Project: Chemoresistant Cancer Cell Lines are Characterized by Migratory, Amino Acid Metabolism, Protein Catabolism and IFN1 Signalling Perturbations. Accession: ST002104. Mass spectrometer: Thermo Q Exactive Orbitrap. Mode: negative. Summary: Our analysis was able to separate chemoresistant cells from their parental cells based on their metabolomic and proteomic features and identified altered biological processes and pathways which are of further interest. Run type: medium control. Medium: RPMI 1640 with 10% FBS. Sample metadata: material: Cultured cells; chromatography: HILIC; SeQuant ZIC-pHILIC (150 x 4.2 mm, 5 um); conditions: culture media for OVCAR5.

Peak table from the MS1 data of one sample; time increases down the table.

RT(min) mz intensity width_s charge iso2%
13.21 98.934 1.0e6 64 - -
13.21 312.697 8.4e5 35 - -
13.21 534.449 6.3e5 25 - -
13.21 310.698 4.2e5 21 - -
13.21 198.829 2.0e5 21 - -
13.22 194.834 4.3e5 22 - -
13.24 536.446 3.1e5 15 - -
13.25 205.816 2.6e5 5 - -
13.25 187.097 2.1e5 15 - -
13.27 528.456 1.3e6 25 - -
13.27 314.695 8.2e5 29 - -
13.27 116.934 6.9e5 98 - -
13.27 428.560 4.1e5 32 - -
13.27 135.012 3.4e5 17 - -
13.27 308.117 2.7e5 27 - -
13.27 392.663 2.4e5 33 - -
13.27 205.858 2.2e5 8 - -
13.27 524.461 2.1e5 18 - -
13.28 526.458 6.5e5 19 - -
13.30 305.728 5.1e5 30 - -
13.30 294.730 2.1e5 9 - -
13.31 587.365 5.1e5 14 1 -
13.31 214.962 3.4e5 11 - -
13.31 271.067 2.3e5 9 - -
13.31 232.940 2.0e5 12 - -
13.33 259.947 2.1e5 15 - -
13.34 332.988 1.6e6 10 - -
13.34 198.950 2.8e5 15 - -
13.34 336.820 2.0e5 15 - -
13.36 334.986 7.3e5 9 - -
13.36 196.951 6.2e5 17 - -
13.36 866.353 3.3e5 22 2 -
13.36 377.015 3.2e5 17 - -
13.36 406.023 2.6e5 15 - -
13.36 251.780 2.3e5 83 - -
13.36 166.034 2.0e5 11 - -
13.37 332.824 1.0e6 15 - -
13.37 322.082 7.6e5 15 - -
13.37 334.822 6.4e5 14 - -
13.39 236.923 1.1e6 16 - -
13.39 330.826 6.4e5 15 - -
13.40 117.019 3.1e5 16 - -
13.40 197.030 2.4e5 14 - -
13.40 389.087 2.0e5 15 - -
13.40 261.936 2.0e5 20 - -
13.42 344.101 2.1e6 14 - -
13.42 135.021 4.0e5 12 - -
13.42 135.044 2.7e5 15 - -
13.42 414.625 2.1e5 12 - -
13.43 210.959 2.6e5 25 - -
13.45 329.109 4.8e5 9 - -
13.45 183.139 4.2e5 13 - -
13.46 257.785 2.9e5 50 - -
13.46 361.124 2.9e5 13 - -
13.46 89.021 2.1e5 25 - -
13.48 217.030 5.4e5 20 - -
13.48 325.125 3.2e5 11 - -
13.48 90.028 3.1e5 23 - -
13.48 145.062 2.7e5 12 - -
13.49 280.103 2.1e6 15 1 -
13.49 369.109 8.0e5 12 - -
13.49 102.056 3.2e5 13 - -
13.49 160.849 2.7e5 84 - -
13.49 201.952 2.0e5 9 - -
13.49 113.020 2.0e5 15 - -
13.51 180.059 2.0e6 16 - -
13.51 547.168 9.2e5 15 1 -
13.51 460.167 5.6e5 12 - -
13.51 87.008 5.6e5 18 - -
13.51 283.029 3.8e5 24 - -
13.51 282.119 3.4e5 11 - -
13.51 290.088 2.8e5 12 - -
13.51 205.052 2.6e5 25 - -
13.51 473.239 2.5e5 19 - -
13.51 95.014 2.3e5 17 - -
13.51 376.850 2.0e5 15 - -
13.52 101.024 1.8e6 18 - -
13.52 243.055 2.9e5 16 - -
13.52 401.075 2.7e5 12 - -
13.52 463.093 2.4e5 21 - -
13.52 277.032 2.3e5 19 - -
13.54 240.978 1.6e6 22 1 -
13.54 201.038 4.5e5 17 - -
13.55 149.045 1.2e6 21 - -
13.55 381.101 9.0e5 19 - -
13.55 170.997 5.7e5 35 - -
13.55 125.024 3.8e5 17 - -
13.55 546.172 3.1e5 14 - -
13.55 85.029 3.0e5 22 - -
13.55 260.986 2.0e5 17 - -
13.57 421.041 1.8e6 17 1 45
13.57 215.032 1.7e6 18 - -
13.57 119.035 1.5e6 19 - -
13.57 131.035 1.5e6 18 - -
13.57 153.017 1.3e6 25 - -
13.57 181.060 4.1e5 14 - -
13.57 186.923 3.7e5 23 - -
13.57 139.007 3.4e5 19 - -
13.57 103.999 2.7e5 68 - -
13.57 403.083 2.2e5 13 - -
13.58 390.143 6.5e5 18 1 -
13.58 245.027 4.3e5 25 - -
13.58 262.939 3.4e5 31 - -
13.58 185.105 2.2e5 9 - -
13.58 433.140 2.1e5 24 - -
13.58 238.108 2.0e5 19 - -
13.60 345.103 1.2e6 13 - -
13.60 280.949 7.9e5 24 - -
13.60 161.884 6.5e5 50 - -
13.60 472.167 3.0e5 9 - -
13.60 203.869 3.0e5 4 - -
13.60 203.808 2.0e5 7 - -
13.60 176.817 2.0e5 65 - -
13.61 452.332 7.0e5 65 - -
13.61 242.976 6.9e5 22 - -
13.61 259.782 4.5e5 25 - -
13.61 488.161 3.3e5 12 - -
13.61 203.854 3.1e5 84 - -
13.61 412.626 2.5e5 30 - -
13.61 349.161 2.2e5 12 - -
13.63 159.887 8.9e5 67 - -
13.63 292.103 8.9e5 12 1 -
13.63 325.691 3.8e5 15 - -
13.63 264.936 3.4e5 13 - -
13.63 247.783 2.3e5 44 - -
13.64 159.066 2.7e5 24 - -
13.66 188.920 3.5e5 23 - -
13.66 258.988 3.4e5 27 - -
13.66 287.797 1.9e5 34 - -
13.67 249.782 5.0e5 85 - -
13.67 256.236 3.5e5 31 - -
13.67 205.035 2.0e5 11 - -
13.67 280.709 2.0e5 15 - -
13.69 166.043 3.4e5 30 - -
13.71 205.812 3.4e5 11 - -
13.72 317.109 8.7e5 14 - -
13.74 368.126 1.3e6 11 - -
13.74 147.030 2.2e5 18 - -
13.75 451.328 2.3e6 90 - -
13.75 361.135 2.1e6 12 1 -
13.75 423.056 3.1e5 11 - -
13.75 325.094 2.6e5 12 - -
13.77 392.159 2.5e5 15 - -
13.77 383.117 2.4e5 7 - -
13.78 183.076 7.1e5 18 - -
13.78 316.692 5.2e5 13 - -
13.78 261.780 2.6e5 12 - -
13.80 318.096 9.2e5 12 - -
13.80 244.991 2.8e5 16 - -
13.81 678.499 2.8e5 62 - -
13.81 163.061 2.7e5 14 - -
13.81 385.133 2.2e5 13 - -
13.83 203.053 1.7e6 15 1 -
13.84 244.067 1.4e6 16 - -
13.84 243.046 4.1e5 8 - -
13.84 223.810 2.1e5 7 - -
13.86 280.967 1.8e6 19 1 19
13.86 370.142 1.7e6 13 - -
13.86 363.150 1.6e6 11 1 -
13.86 242.993 5.5e5 16 - -
13.86 217.048 5.2e5 16 - -
13.86 203.869 3.7e5 16 - -
13.86 205.801 2.3e5 14 - -
13.86 129.019 2.1e5 29 - -
13.86 166.061 2.0e5 5 - -
13.87 278.970 2.4e6 17 - -
13.87 285.045 2.4e5 19 - -
13.89 347.119 3.5e5 15 - -
13.90 295.042 7.0e5 21 - -
13.90 171.006 2.3e5 16 - -
13.92 511.175 3.8e5 11 - -
13.93 205.793 2.0e5 18 - -
13.95 549.185 4.3e5 14 - -
13.95 615.235 4.2e5 9 - -
13.95 369.034 3.8e5 15 - -
13.96 366.108 2.2e6 17 - -
13.96 489.193 8.7e5 11 1 -
13.96 187.072 5.7e5 11 - -
13.96 203.814 3.0e5 5 - -
13.96 407.010 2.3e5 9 - -
13.96 205.858 2.2e5 9 - -
13.96 392.663 2.1e5 5 - -
13.96 677.155 2.0e5 5 - -
13.98 94.980 2.4e6 112 - -
13.98 205.867 3.4e5 46 - -
13.98 405.013 3.1e5 9 - -
13.98 205.816 2.5e5 15 - -
13.99 173.045 2.3e5 20 - -
13.99 675.225 1.9e5 8 - -
14.01 329.096 6.6e5 15 1 -
14.02 389.087 3.2e5 15 - -
14.02 137.954 2.9e5 28 - -
14.04 99.045 3.1e5 13 - -
14.05 100.985 9.6e5 38 - -
14.05 407.097 2.4e5 19 - -
14.07 432.555 6.0e5 14 - -
14.07 205.812 3.5e5 15 - -
14.07 163.024 2.2e5 19 - -
14.08 536.447 2.7e5 8 - -
14.10 534.449 6.4e5 13 - -
